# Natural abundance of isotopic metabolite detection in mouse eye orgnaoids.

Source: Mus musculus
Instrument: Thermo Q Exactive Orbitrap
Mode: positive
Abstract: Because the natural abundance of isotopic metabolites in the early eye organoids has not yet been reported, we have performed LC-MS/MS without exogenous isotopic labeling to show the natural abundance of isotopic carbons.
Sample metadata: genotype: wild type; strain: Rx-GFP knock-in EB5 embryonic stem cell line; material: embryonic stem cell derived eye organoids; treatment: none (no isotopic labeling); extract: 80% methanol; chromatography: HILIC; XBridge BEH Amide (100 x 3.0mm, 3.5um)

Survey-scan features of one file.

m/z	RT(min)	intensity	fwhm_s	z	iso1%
147.1022	17.40	1.3e5	31	-	-
182.1642	17.40	1.0e5	18	-	-
181.0968	17.40	9.2e4	303	-	-
210.1956	17.40	8.3e4	57	-	-
74.0231	17.40	8.1e4	33	-	-
117.1020	17.40	7.7e4	13	-	-
131.1273	17.40	6.8e4	15	-	-
87.0916	17.40	5.7e4	20	-	-
212.1484	17.40	5.2e4	10	-	-
190.1627	17.42	6.2e5	44	-	-
207.0505	17.42	1.2e5	67	-	-
155.0812	17.42	1.0e5	346	-	-
337.1813	17.42	8.2e4	29	-	-
173.1374	17.42	7.8e4	10	-	-
227.1853	17.42	7.4e4	20	-	-
114.0927	17.42	6.4e4	13	-	-
101.1073	17.45	2.2e5	54	-	-
130.0903	17.45	1.7e5	49	-	-
461.2921	17.45	1.5e5	43	-	-
233.1683	17.45	7.7e4	166	-	-
147.1069	17.48	6.5e5	44	-	-
147.1175	17.48	5.1e5	39	-	-
147.1205	17.48	3.3e5	44	-	-
130.0816	17.48	2.3e5	39	-	-
175.1291	17.48	2.1e5	23	-	-
147.1245	17.48	1.4e5	43	-	-
163.0534	17.48	8.2e4	29	-	-
121.0873	17.48	8.0e4	31	-	-
191.0763	17.51	4.3e5	62	-	-
169.0944	17.51	2.3e5	36	-	-
193.1188	17.51	2.1e5	306	-	-
143.1182	17.51	1.4e5	31	-	-
116.1084	17.51	1.3e5	23	-	-
115.0502	17.51	1.1e5	224	-	-
316.1889	17.51	9.3e4	33	-	-
241.1741	17.51	8.6e4	44	-	-
177.1188	17.51	7.7e4	11	-	-
102.1016	17.51	7.5e4	13	-	-
186.1325	17.51	7.5e4	21	-	-
141.0658	17.51	7.1e4	11	-	-
489.2981	17.51	6.8e4	16	-	-
187.1354	17.51	6.7e4	18	-	-
101.0894	17.51	6.2e4	16	-	-
130.0822	17.53	2.3e5	8	-	-
116.0744	17.53	8.8e4	21	-	-
186.0426	17.53	8.6e4	15	-	-
126.0912	17.53	7.9e4	36	-	-
118.0904	17.53	7.8e4	10	-	-
120.1018	17.53	6.8e4	13	-	-
112.8956	17.59	3.9e5	8	-	-
96.9217	17.59	3.5e5	8	-	-
186.1131	17.59	9.5e4	155	-	-
170.1283	17.59	8.6e4	39	-	-
148.1181	17.62	2.0e5	11	-	-
82.0651	17.62	9.4e4	61	-	-
189.1428	17.62	8.4e4	25	-	-
131.0717	17.62	6.1e4	8	-	-
147.1076	17.64	4.8e5	8	-	-
132.0656	17.67	4.3e5	337	-	-
162.1048	17.67	7.5e4	47	-	-
80.0494	17.70	2.1e5	75	-	-
251.0850	17.70	1.7e5	102	-	-
263.1967	17.70	9.1e4	13	-	-
190.1360	17.70	6.3e4	10	-	-
167.0548	17.70	6.0e4	10	-	-
179.1282	17.72	4.3e5	33	2	33
133.0688	17.72	1.3e5	154	-	-
118.0904	17.72	9.7e4	11	-	-
337.1688	17.72	9.7e4	61	-	-
89.0789	17.72	7.0e4	23	-	-
359.1632	17.72	7.0e4	13	-	-
125.0983	17.72	6.4e4	16	-	-
118.0773	17.75	3.3e5	49	-	-
198.1223	17.75	8.2e4	16	-	-
101.0894	17.75	6.5e4	20	-	-
89.0419	17.75	6.5e4	11	-	-
132.0966	17.78	2.1e5	64	-	-
132.0843	17.78	1.6e5	109	-	-
101.0707	17.78	1.3e5	18	-	-
140.0704	17.78	6.8e4	16	-	-
215.1761	17.78	6.7e4	10	-	-
226.0728	17.78	6.0e4	10	-	-
112.8957	17.81	2.5e5	10	-	-
249.1342	17.81	1.3e5	387	-	-
157.1334	17.81	9.2e4	43	-	-
186.0428	17.81	8.2e4	29	-	-
200.1388	17.81	7.9e4	38	-	-
151.0972	17.83	2.2e5	15	-	-
116.0745	17.83	9.9e4	26	-	-
175.1335	17.83	8.4e4	34	-	-
104.1069	17.86	5.4e5	10	-	-
243.1573	17.86	3.3e5	29	-	-
199.1312	17.86	1.0e5	33	-	-
118.0904	17.86	9.4e4	20	-	-
98.0600	17.86	9.0e4	143	-	-
184.1707	17.86	7.8e4	29	-	-
117.1020	17.86	7.5e4	46	-	-
75.0633	17.89	7.8e4	62	-	-
239.1486	17.89	7.5e4	21	-	-
485.3074	17.92	8.8e4	18	-	-
